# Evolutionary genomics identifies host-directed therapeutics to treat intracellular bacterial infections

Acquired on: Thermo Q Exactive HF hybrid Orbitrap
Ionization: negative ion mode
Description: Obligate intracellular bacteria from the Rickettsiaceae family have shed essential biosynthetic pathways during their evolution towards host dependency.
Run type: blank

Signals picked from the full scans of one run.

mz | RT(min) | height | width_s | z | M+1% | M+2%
519.1502 | 10.26 | 7.3e4 | 5 | - | - | -
907.5396 | 10.27 | 1.8e5 | 5 | 1 | 37 | -
611.4896 | 10.27 | 1.0e5 | 7 | - | - | -
402.2942 | 10.27 | 8.4e4 | 28 | - | - | -
441.3223 | 10.27 | 8.1e4 | 23 | - | - | -
882.4906 | 10.27 | 2.6e5 | 5 | - | - | -
623.4901 | 10.27 | 8.3e4 | 22 | - | - | -
311.2230 | 10.27 | 6.5e4 | 6 | - | - | -
884.4897 | 10.28 | 1.3e5 | 4 | - | - | -
968.6710 | 10.28 | 9.3e4 | 8 | 1 | 66 | -
678.5407 | 10.28 | 7.0e4 | 14 | - | - | -
301.7880 | 10.28 | 1.7e5 | 7 | - | - | -
301.2174 | 10.28 | 6.6e4 | 31 | - | - | -
305.0819 | 10.28 | 6.5e4 | 4 | - | - | -
930.5470 | 10.29 | 2.4e5 | 4 | 1 | 34 | -
889.5200 | 10.29 | 1.3e5 | 4 | - | - | -
285.2707 | 10.29 | 8.3e4 | 24 | - | - | -
517.3001 | 10.29 | 6.6e4 | 3 | - | - | -
883.4937 | 10.30 | 1.3e5 | 5 | - | - | -
311.2958 | 10.30 | 9.5e4 | 5 | - | - | -
489.1906 | 10.30 | 8.0e4 | 15 | - | - | -
328.1684 | 10.30 | 7.0e4 | 14 | - | - | -
912.5139 | 10.30 | 1.9e5 | 3 | - | - | -
347.1509 | 10.30 | 6.7e4 | 5 | - | - | -
483.3283 | 10.31 | 8.2e4 | 37 | - | - | -
461.1594 | 10.31 | 8.6e4 | 6 | - | - | -
658.3680 | 10.31 | 6.6e4 | 6 | - | - | -
301.7935 | 10.32 | 2.6e5 | 6 | - | - | -
626.5094 | 10.32 | 8.1e4 | 32 | - | - | -
475.4064 | 10.32 | 9.2e4 | 4 | - | - | -
854.6109 | 10.32 | 7.7e4 | 7 | - | - | -
457.9885 | 10.32 | 7.4e4 | 5 | - | - | -
992.6434 | 10.32 | 6.5e4 | 4 | - | - | -
909.6829 | 10.33 | 6.5e4 | 3 | - | - | -
595.5430 | 10.33 | 8.6e4 | 16 | - | - | -
361.9696 | 10.33 | 7.7e4 | 23 | - | - | -
520.4095 | 10.33 | 6.5e4 | 4 | - | - | -
307.0777 | 10.34 | 6.8e4 | 5 | - | - | -
425.2913 | 10.35 | 8.0e4 | 46 | - | - | -
305.0820 | 10.36 | 6.9e4 | 16 | - | - | -
398.2912 | 10.36 | 6.9e4 | 18 | - | - | -
691.5506 | 10.38 | 9.7e4 | 41 | - | - | -
443.9730 | 10.38 | 6.9e4 | 3 | - | - | -
295.2642 | 10.39 | 6.6e4 | 7 | - | - | -
873.6109 | 10.39 | 8.3e4 | 20 | - | - | -
441.2526 | 10.39 | 6.9e4 | 7 | - | - | -
361.1260 | 10.39 | 7.3e4 | 9 | - | - | -
331.0002 | 10.39 | 6.9e4 | 16 | - | - | -
664.5534 | 10.40 | 7.6e4 | 7 | - | - | -
563.5775 | 10.40 | 7.3e4 | 3 | - | - | -
311.2228 | 10.41 | 6.5e4 | 9 | - | - | -
457.9888 | 10.42 | 6.9e4 | 3 | - | - | -
451.3094 | 10.42 | 6.6e4 | 3 | - | - | -
310.2835 | 10.42 | 6.8e4 | 24 | - | - | -
307.0777 | 10.43 | 6.9e4 | 10 | - | - | -
663.5208 | 10.43 | 8.1e4 | 2 | - | - | -
520.4092 | 10.44 | 6.6e4 | 14 | - | - | -
348.9662 | 10.45 | 7.2e4 | 28 | - | - | -
797.7373 | 10.45 | 1.0e5 | 4 | - | - | -
279.1636 | 10.45 | 8.4e4 | 7 | - | - | -
412.1229 | 10.45 | 7.1e4 | 11 | - | - | -
255.2409 | 10.46 | 6.5e4 | 12 | - | - | -
439.2837 | 10.46 | 9.7e4 | 5 | - | - | -
759.6186 | 10.47 | 7.5e4 | 7 | - | - | -
630.3690 | 10.47 | 6.6e4 | 6 | - | - | -
528.4509 | 10.48 | 7.6e4 | 33 | - | - | -
313.1647 | 10.48 | 9.8e4 | 11 | - | - | -
920.7156 | 10.48 | 8.1e4 | 12 | - | - | -
854.6101 | 10.48 | 7.9e4 | 3 | - | - | -
916.6955 | 10.49 | 1.0e5 | 4 | - | - | -
463.3473 | 10.49 | 6.6e4 | 3 | - | - | -
563.5779 | 10.50 | 1.0e5 | 6 | - | - | -
658.4003 | 10.50 | 7.7e4 | 2 | - | - | -
753.5492 | 10.51 | 7.0e4 | 14 | - | - | -
1073.8474 | 10.51 | 6.7e4 | 4 | - | - | -
1033.6901 | 10.51 | 7.4e4 | 17 | - | - | -
583.3532 | 10.51 | 6.7e4 | 3 | - | - | -
852.6074 | 10.52 | 2.1e5 | 38 | - | - | -
992.6443 | 10.52 | 7.8e4 | 4 | - | - | -
987.6994 | 10.52 | 7.3e4 | 9 | - | - | -
517.3000 | 10.52 | 6.7e4 | 10 | - | - | -
361.1259 | 10.53 | 6.9e4 | 11 | - | - | -
763.5782 | 10.54 | 7.4e4 | 12 | - | - | -
363.2522 | 10.54 | 6.7e4 | 8 | - | - | -
369.1275 | 10.54 | 6.4e4 | 4 | - | - | -
634.5063 | 10.55 | 1.1e5 | 5 | - | - | -
747.4314 | 10.55 | 7.5e4 | 10 | - | - | -
709.5306 | 10.55 | 6.5e4 | 5 | - | - | -
957.7388 | 10.56 | 8.6e4 | 13 | - | - | -
286.1116 | 10.56 | 8.1e4 | 8 | - | - | -
1115.8934 | 10.56 | 7.7e4 | 6 | - | - | -
383.1438 | 10.56 | 7.1e4 | 6 | - | - | -
627.5206 | 10.57 | 7.2e4 | 10 | - | - | -
987.6985 | 10.58 | 8.0e4 | 3 | - | - | -
560.3499 | 10.59 | 9.1e4 | 31 | - | - | -
1005.7870 | 10.59 | 7.6e4 | 4 | - | - | -
328.1686 | 10.59 | 7.5e4 | 10 | - | - | -
416.0221 | 10.59 | 8.4e4 | 6 | - | - | -
402.2942 | 10.59 | 7.1e4 | 13 | - | - | -
394.1746 | 10.60 | 7.1e4 | 2 | - | - | -
623.4899 | 10.60 | 6.5e4 | 18 | - | - | -
351.0839 | 10.60 | 6.5e4 | 11 | - | - | -
301.7918 | 10.60 | 1.5e5 | 9 | - | - | -
370.2443 | 10.61 | 8.5e4 | 25 | - | - | -
658.3679 | 10.61 | 6.6e4 | 5 | - | - | -
1076.8221 | 10.61 | 6.9e4 | 8 | - | - | -
1118.8697 | 10.62 | 6.8e4 | 8 | - | - | -
368.3615 | 10.62 | 6.5e4 | 19 | - | - | -
945.6523 | 10.62 | 1.0e5 | 17 | - | - | -
348.9661 | 10.62 | 8.3e4 | 10 | - | - | -
968.6706 | 10.62 | 6.7e4 | 2 | - | - | -
447.2713 | 10.63 | 6.7e4 | 4 | - | - | -
1004.7824 | 10.64 | 8.5e4 | 22 | - | - | -
475.4068 | 10.64 | 7.9e4 | 16 | - | - | -
221.0040 | 10.65 | 7.0e4 | 16 | - | - | -
909.6840 | 10.65 | 6.9e4 | 18 | - | - | -
853.6101 | 10.66 | 1.5e5 | 8 | 1 | 40 | -
1033.6887 | 10.67 | 9.6e4 | 4 | - | - | -
383.1438 | 10.67 | 6.8e4 | 4 | - | - | -
288.9955 | 10.67 | 8.7e4 | 8 | - | - | -
361.9697 | 10.67 | 7.2e4 | 11 | - | - | -
483.3283 | 10.68 | 8.8e4 | 36 | - | - | -
516.4063 | 10.68 | 8.8e4 | 22 | - | - | -
467.3046 | 10.68 | 8.3e4 | 17 | - | - | -
626.5099 | 10.69 | 8.5e4 | 8 | - | - | -
295.2643 | 10.69 | 7.3e4 | 15 | - | - | -
255.2410 | 10.69 | 6.7e4 | 8 | - | - | -
868.6388 | 10.69 | 1.0e5 | 28 | - | - | -
455.2505 | 10.69 | 7.9e4 | 26 | - | - | -
328.2365 | 10.69 | 6.9e4 | 9 | - | - | -
638.5090 | 10.70 | 8.7e4 | 22 | - | - | -
325.0168 | 10.70 | 6.8e4 | 7 | - | - | -
235.0198 | 10.70 | 6.8e4 | 8 | - | - | -
849.6335 | 10.70 | 1.9e5 | 7 | 1 | 77 | -
879.6673 | 10.70 | 1.1e5 | 6 | - | - | -
662.5381 | 10.70 | 1.1e5 | 13 | - | - | -
772.3787 | 10.70 | 9.4e4 | 8 | - | - | -
398.2912 | 10.70 | 8.7e4 | 5 | - | - | -
347.1510 | 10.70 | 8.3e4 | 23 | - | - | -
441.2531 | 10.70 | 7.3e4 | 8 | - | - | -
463.3472 | 10.70 | 7.0e4 | 7 | - | - | -
993.6438 | 10.70 | 6.6e4 | 4 | - | - | -
301.7877 | 10.71 | 1.7e5 | 3 | - | - | -
508.3743 | 10.71 | 1.0e5 | 5 | - | - | -
383.1748 | 10.71 | 9.3e4 | 12 | - | - | -
836.6193 | 10.71 | 8.7e4 | 7 | - | - | -
832.6609 | 10.71 | 8.6e4 | 7 | - | - | -
498.3080 | 10.71 | 8.5e4 | 46 | - | - | -
412.1227 | 10.71 | 7.1e4 | 8 | - | - | -
394.1748 | 10.71 | 6.9e4 | 5 | - | - | -
658.3688 | 10.71 | 6.9e4 | 4 | - | - | -
730.3321 | 10.71 | 6.7e4 | 5 | - | - | -
919.7121 | 10.71 | 1.9e5 | 13 | 1 | 79 | -
359.1533 | 10.71 | 1.3e5 | 9 | - | - | -
1073.8467 | 10.71 | 1.0e5 | 7 | - | - | -
441.3224 | 10.71 | 9.2e4 | 17 | - | - | -
279.1636 | 10.71 | 8.5e4 | 16 | - | - | -
369.1274 | 10.71 | 8.0e4 | 12 | - | - | -
569.2287 | 10.71 | 7.1e4 | 9 | - | - | -
465.3254 | 10.72 | 1.5e5 | 6 | - | - | -
676.3935 | 10.72 | 1.4e5 | 11 | - | - | -
475.4068 | 10.72 | 1.3e5 | 6 | - | - | -
851.6396 | 10.72 | 7.4e4 | 12 | - | - | -
489.1909 | 10.72 | 6.9e4 | 26 | - | - | -
535.3863 | 10.72 | 6.8e4 | 5 | - | - | -
609.5580 | 10.72 | 6.7e4 | 10 | - | - | -
586.3277 | 10.73 | 1.2e5 | 9 | - | - | -
390.2946 | 10.73 | 7.1e4 | 25 | - | - | -
406.1849 | 10.73 | 6.8e4 | 7 | - | - | -
877.5567 | 10.73 | 6.7e4 | 12 | - | - | -
520.4093 | 10.73 | 9.6e4 | 4 | - | - | -
835.6186 | 10.73 | 9.2e4 | 7 | - | - | -
223.0197 | 10.73 | 7.1e4 | 8 | - | - | -
369.3011 | 10.73 | 6.7e4 | 6 | - | - | -
934.5678 | 10.74 | 2.5e5 | 5 | 1 | 48 | -
920.5521 | 10.74 | 2.3e5 | 4 | 1 | 48 | -
1116.8967 | 10.74 | 9.4e4 | 5 | - | - | -
544.2806 | 10.74 | 7.5e4 | 4 | - | - | -
747.4311 | 10.74 | 7.2e4 | 8 | - | - | -
467.3054 | 10.74 | 7.1e4 | 2 | - | - | -
873.7040 | 10.74 | 6.6e4 | 5 | - | - | -
390.0011 | 10.74 | 9.5e4 | 15 | - | - | -
455.2506 | 10.74 | 8.3e4 | 4 | - | - | -
634.3462 | 10.75 | 1.0e5 | 10 | - | - | -
473.2423 | 10.75 | 9.5e4 | 11 | - | - | -
623.5742 | 10.75 | 9.1e4 | 16 | - | - | -
463.3096 | 10.75 | 8.3e4 | 12 | - | - | -
299.1325 | 10.75 | 7.4e4 | 7 | - | - | -
507.3754 | 10.76 | 2.5e5 | 27 | - | - | -
910.5225 | 10.76 | 8.3e4 | 5 | - | - | -
559.3482 | 10.76 | 2.3e5 | 15 | 1 | 35 | -
391.2589 | 10.76 | 8.2e4 | 7 | - | - | -
529.3876 | 10.76 | 6.8e4 | 10 | - | - | -
696.4279 | 10.77 | 7.4e4 | 6 | - | - | -
630.3694 | 10.77 | 6.7e4 | 8 | - | - | -
236.9711 | 10.77 | 6.5e4 | 3 | - | - | -
658.3673 | 10.77 | 7.6e4 | 3 | - | - | -
528.4506 | 10.77 | 6.7e4 | 3 | - | - | -
446.2632 | 10.77 | 6.4e4 | 5 | - | - | -
528.1667 | 10.78 | 9.2e4 | 9 | - | - | -
298.2469 | 10.78 | 9.2e4 | 18 | - | - | -
869.6356 | 10.78 | 9.1e4 | 20 | - | - | -
796.5988 | 10.78 | 6.7e4 | 6 | - | - | -
307.0776 | 10.79 | 9.0e4 | 17 | - | - | -
361.9697 | 10.79 | 7.9e4 | 14 | - | - | -
353.2161 | 10.79 | 7.2e4 | 25 | - | - | -
398.2912 | 10.79 | 6.9e4 | 4 | - | - | -
1076.8239 | 10.79 | 7.8e4 | 4 | - | - | -
1003.8117 | 10.80 | 8.9e4 | 2 | - | - | -
987.6994 | 10.80 | 7.8e4 | 2 | - | - | -
958.7408 | 10.80 | 7.4e4 | 4 | - | - | -
302.0885 | 10.80 | 6.5e4 | 22 | - | - | -
286.1117 | 10.81 | 8.1e4 | 21 | - | - | -
911.6831 | 10.81 | 7.7e4 | 5 | - | - | -
704.5566 | 10.81 | 7.3e4 | 8 | - | - | -
888.5618 | 10.81 | 1.3e5 | 4 | 1 | 43 | -
623.4898 | 10.81 | 7.6e4 | 10 | - | - | -
835.6188 | 10.81 | 7.0e4 | 3 | - | - | -
295.2643 | 10.82 | 7.1e4 | 9 | - | - | -
517.3002 | 10.82 | 7.1e4 | 14 | - | - | -
361.1260 | 10.82 | 7.0e4 | 15 | - | - | -
520.4095 | 10.83 | 7.5e4 | 8 | - | - | -
412.1229 | 10.83 | 7.4e4 | 4 | - | - | -
782.5699 | 10.85 | 8.1e4 | 6 | - | - | -
447.2716 | 10.86 | 7.6e4 | 5 | - | - | -
992.6444 | 10.87 | 1.3e5 | 25 | 1 | 60 | -
957.7393 | 10.88 | 1.1e5 | 10 | - | - | -
877.5563 | 10.88 | 7.5e4 | 8 | - | - | -
390.2947 | 10.88 | 6.5e4 | 9 | - | - | -
663.5209 | 10.88 | 8.4e4 | 5 | - | - | -
425.2912 | 10.89 | 7.4e4 | 22 | - | - | -
467.3049 | 10.89 | 7.3e4 | 11 | - | - | -
408.1908 | 10.89 | 6.7e4 | 8 | - | - | -
231.9432 | 10.89 | 6.7e4 | 6 | - | - | -
664.5535 | 10.89 | 6.6e4 | 7 | - | - | -
1119.8716 | 10.90 | 8.8e4 | 12 | - | - | -
407.2835 | 10.90 | 8.2e4 | 35 | - | - | -
508.3732 | 10.90 | 7.9e4 | 7 | - | - | -
648.3715 | 10.90 | 6.6e4 | 2 | - | - | -
938.7049 | 10.90 | 1.6e5 | 22 | - | - | -
301.7961 | 10.90 | 1.1e5 | 3 | - | - | -
383.1750 | 10.90 | 8.4e4 | 5 | - | - | -
391.2587 | 10.90 | 7.8e4 | 3 | - | - | -
678.5414 | 10.90 | 6.9e4 | 3 | - | - | -
285.2708 | 10.91 | 7.2e4 | 15 | - | - | -
832.6611 | 10.92 | 7.7e4 | 9 | - | - | -
383.1435 | 10.92 | 7.5e4 | 11 | - | - | -
398.2912 | 10.92 | 7.6e4 | 3 | - | - | -
873.6113 | 10.92 | 6.8e4 | 10 | - | - | -
772.3789 | 10.93 | 7.4e4 | 12 | - | - | -
634.5067 | 10.93 | 7.3e4 | 8 | - | - | -
1073.8472 | 10.93 | 7.3e4 | 11 | - | - | -
910.6867 | 10.93 | 6.5e4 | 4 | 1 | 88 | -
700.4147 | 10.94 | 6.9e4 | 6 | - | - | -
369.3012 | 10.94 | 6.7e4 | 4 | - | - | -
634.3464 | 10.94 | 7.0e4 | 14 | - | - | -
505.3972 | 10.94 | 6.7e4 | 5 | - | - | -
393.3741 | 10.94 | 6.5e4 | 3 | - | - | -
308.2678 | 10.95 | 8.9e4 | 14 | - | - | -
587.5084 | 10.95 | 6.7e4 | 10 | - | - | -
473.2429 | 10.95 | 8.1e4 | 6 | - | - | -
978.7665 | 10.95 | 6.6e4 | 5 | - | - | -
782.5696 | 10.95 | 6.5e4 | 6 | - | - | -
421.2993 | 10.96 | 1.1e5 | 10 | - | - | -
1033.6893 | 10.97 | 1.1e5 | 16 | - | - | -
560.3497 | 10.97 | 8.3e4 | 6 | - | - | -
691.5500 | 10.97 | 8.0e4 | 24 | - | - | -
391.2588 | 10.97 | 7.1e4 | 6 | - | - | -
945.6517 | 10.98 | 1.4e5 | 16 | - | - | -
390.2944 | 10.98 | 7.9e4 | 5 | - | - | -
1077.8259 | 10.99 | 7.1e4 | 6 | - | - | -
221.0039 | 10.99 | 7.1e4 | 2 | - | - | -
678.5405 | 10.99 | 6.6e4 | 3 | - | - | -
747.4307 | 11.00 | 1.0e5 | 11 | - | - | -
993.6425 | 11.00 | 8.3e4 | 13 | - | - | -
705.5647 | 11.00 | 1.4e5 | 3 | - | - | -
939.7065 | 11.00 | 8.4e4 | 22 | - | - | -
383.1749 | 11.00 | 6.9e4 | 6 | - | - | -
441.3229 | 11.00 | 6.6e4 | 2 | - | - | -
896.6570 | 11.01 | 2.2e5 | 24 | - | - | -
419.2393 | 11.01 | 7.3e4 | 6 | - | - | -
915.6923 | 11.02 | 1.6e5 | 23 | - | - | -
708.5284 | 11.02 | 1.0e5 | 18 | 1 | 62 | -
519.1497 | 11.02 | 7.9e4 | 13 | - | - | -
627.5519 | 11.02 | 1.0e5 | 15 | - | - | -
909.6837 | 11.02 | 8.9e4 | 22 | - | - | -
1005.7869 | 11.02 | 8.9e4 | 18 | - | - | -
688.5538 | 11.02 | 7.6e4 | 6 | - | - | -
313.2386 | 11.02 | 7.4e4 | 4 | - | - | -
599.5227 | 11.03 | 8.0e4 | 14 | - | - | -
978.7653 | 11.03 | 7.9e4 | 5 | 1 | 59 | -
877.5564 | 11.03 | 6.9e4 | 6 | - | - | -
416.0221 | 11.04 | 7.3e4 | 21 | - | - | -
301.7884 | 11.04 | 1.9e5 | 4 | - | - | -
867.6362 | 11.04 | 1.4e5 | 22 | - | - | -
946.6551 | 11.04 | 8.8e4 | 20 | - | - | -
1004.7816 | 11.05 | 1.5e5 | 6 | - | - | -
1118.8697 | 11.05 | 8.2e4 | 20 | - | - | -
977.7636 | 11.05 | 7.8e4 | 18 | - | - | -
897.6580 | 11.06 | 1.0e5 | 17 | - | - | -
844.6555 | 11.06 | 7.6e4 | 4 | - | - | -
295.2642 | 11.06 | 7.2e4 | 8 | - | - | -
1119.8745 | 11.07 | 8.7e4 | 4 | - | - | -
1034.6910 | 11.07 | 8.4e4 | 12 | - | - | -
417.2107 | 11.07 | 6.9e4 | 5 | - | - | -
341.1092 | 11.07 | 6.7e4 | 4 | - | - | -
1076.8218 | 11.08 | 7.3e4 | 7 | - | - | -
467.3050 | 11.08 | 6.6e4 | 10 | - | - | -
772.3790 | 11.08 | 6.5e4 | 4 | - | - | -
1053.8881 | 11.09 | 1.0e5 | 5 | 1 | 66 | -
634.5064 | 11.09 | 7.9e4 | 11 | - | - | -
937.7045 | 11.09 | 2.7e5 | 23 | - | - | -
910.6856 | 11.09 | 7.4e4 | 2 | - | - | -
991.6431 | 11.09 | 1.5e5 | 16 | - | - | -
916.6946 | 11.09 | 1.5e5 | 15 | - | - | -
455.2505 | 11.10 | 8.2e4 | 9 | - | - | -
704.5566 | 11.10 | 7.4e4 | 8 | - | - | -
666.5406 | 11.11 | 1.2e5 | 4 | - | - | -
255.2407 | 11.11 | 6.9e4 | 6 | - | - | -
583.3531 | 11.12 | 7.5e4 | 8 | - | - | -
466.3027 | 11.12 | 2.3e5 | 147 | - | - | -
965.5728 | 11.12 | 1.4e5 | 5 | - | - | -
544.2803 | 11.13 | 9.3e4 | 5 | - | - | -
993.6947 | 11.14 | 1.3e5 | 2 | 1 | 90 | -
370.2439 | 11.14 | 9.4e4 | 19 | - | - | -
356.1716 | 11.14 | 9.1e4 | 9 | - | - | -
362.9819 | 11.14 | 8.6e4 | 9 | - | - | -
451.3095 | 11.14 | 8.0e4 | 8 | - | - | -
416.0212 | 11.14 | 7.6e4 | 7 | - | - | -
459.3273 | 11.15 | 2.2e5 | 12 | - | - | -
305.0232 | 11.15 | 1.8e5 | 8 | - | - | -
221.0039 | 11.15 | 1.3e5 | 7 | - | - | -
874.7073 | 11.15 | 1.0e5 | 10 | - | - | -
640.5248 | 11.15 | 1.0e5 | 28 | - | - | -
880.6674 | 11.15 | 9.6e4 | 7 | - | - | -
257.2392 | 11.15 | 6.5e4 | 9 | - | - | -
256.0829 | 11.16 | 2.1e5 | 12 | - | - | -
493.3598 | 11.16 | 1.9e5 | 10 | - | - | -
424.1778 | 11.16 | 1.8e5 | 7 | - | - | -
806.6279 | 11.16 | 1.3e5 | 8 | - | - | -
267.1966 | 11.16 | 1.1e5 | 11 | - | - | -
305.0820 | 11.16 | 1.1e5 | 9 | - | - | -
951.6474 | 11.16 | 1.0e5 | 10 | 1 | 83 | -
461.1594 | 11.16 | 1.0e5 | 8 | - | - | -
235.0197 | 11.16 | 8.9e4 | 6 | - | - | -
397.1488 | 11.16 | 8.9e4 | 3 | - | - | -
941.7840 | 11.16 | 7.8e4 | 3 | - | - | -
310.2834 | 11.16 | 7.0e4 | 23 | - | - | -
1116.8959 | 11.16 | 2.3e5 | 8 | - | - | -
615.5400 | 11.16 | 1.8e5 | 6 | - | - | -
323.2202 | 11.16 | 1.6e5 | 6 | - | - | -
374.2734 | 11.16 | 1.6e5 | 7 | - | - | -
587.5082 | 11.16 | 1.4e5 | 5 | - | - | -
894.6877 | 11.16 | 1.4e5 | 4 | - | - | -
433.2550 | 11.16 | 1.4e5 | 5 | - | - | -
390.0010 | 11.16 | 1.3e5 | 12 | - | - | -
1059.8326 | 11.16 | 1.2e5 | 7 | - | - | -
821.6435 | 11.16 | 1.2e5 | 11 | - | - | -
423.2758 | 11.16 | 9.6e4 | 12 | - | - | -
651.6059 | 11.16 | 9.6e4 | 6 | - | - | -
446.3565 | 11.16 | 8.4e4 | 7 | - | - | -
391.1501 | 11.16 | 8.4e4 | 2 | - | - | -
412.2168 | 11.16 | 8.2e4 | 4 | - | - | -
328.1685 | 11.16 | 7.0e4 | 6 | - | - | -
416.9537 | 11.16 | 6.5e4 | 3 | - | - | -
291.0075 | 11.17 | 3.0e5 | 8 | - | - | -
445.2604 | 11.17 | 2.7e5 | 8 | 1 | 35 | -
276.9917 | 11.17 | 2.6e5 | 7 | - | - | -
1074.8497 | 11.17 | 1.9e5 | 7 | 1 | 56 | -
351.2517 | 11.17 | 1.9e5 | 4 | - | - | -
223.9842 | 11.17 | 1.6e5 | 5 | - | - | -
361.1636 | 11.17 | 1.5e5 | 8 | - | - | -
395.3893 | 11.17 | 1.5e5 | 8 | - | - | -
475.1750 | 11.17 | 1.3e5 | 4 | - | - | -
450.2450 | 11.17 | 1.2e5 | 2 | - | - | -
508.9855 | 11.17 | 1.2e5 | 6 | - | - | -
596.5463 | 11.17 | 1.2e5 | 8 | - | - | -
368.3615 | 11.17 | 1.1e5 | 8 | - | - | -
619.4623 | 11.17 | 1.1e5 | 8 | - | - | -
443.9723 | 11.17 | 1.0e5 | 5 | - | - | -
457.1824 | 11.17 | 1.0e5 | 3 | - | - | -
962.5981 | 11.17 | 1.0e5 | 5 | - | - | -
380.1592 | 11.17 | 9.7e4 | 5 | - | - | -
425.3636 | 11.17 | 9.5e4 | 6 | - | - | -
286.1117 | 11.17 | 8.9e4 | 13 | - | - | -
463.3470 | 11.17 | 8.4e4 | 4 | - | - | -
335.2209 | 11.17 | 8.4e4 | 3 | - | - | -
487.2266 | 11.17 | 8.1e4 | 2 | - | - | -
374.9690 | 11.17 | 8.0e4 | 5 | - | - | -
269.1313 | 11.17 | 7.9e4 | 13 | - | - | -
291.0438 | 11.17 | 7.8e4 | 6 | - | - | -
491.3391 | 11.17 | 7.5e4 | 5 | - | - | -
310.1763 | 11.17 | 7.5e4 | 4 | - | - | -
607.4588 | 11.17 | 7.1e4 | 7 | - | - | -
344.9792 | 11.18 | 2.1e5 | 6 | - | - | -
778.5962 | 11.18 | 1.5e5 | 12 | - | - | -
339.3267 | 11.18 | 1.4e5 | 8 | - | - | -
369.1274 | 11.18 | 1.3e5 | 8 | - | - | -
948.5828 | 11.18 | 1.2e5 | 5 | - | - | -
478.2268 | 11.18 | 1.1e5 | 3 | - | - | -
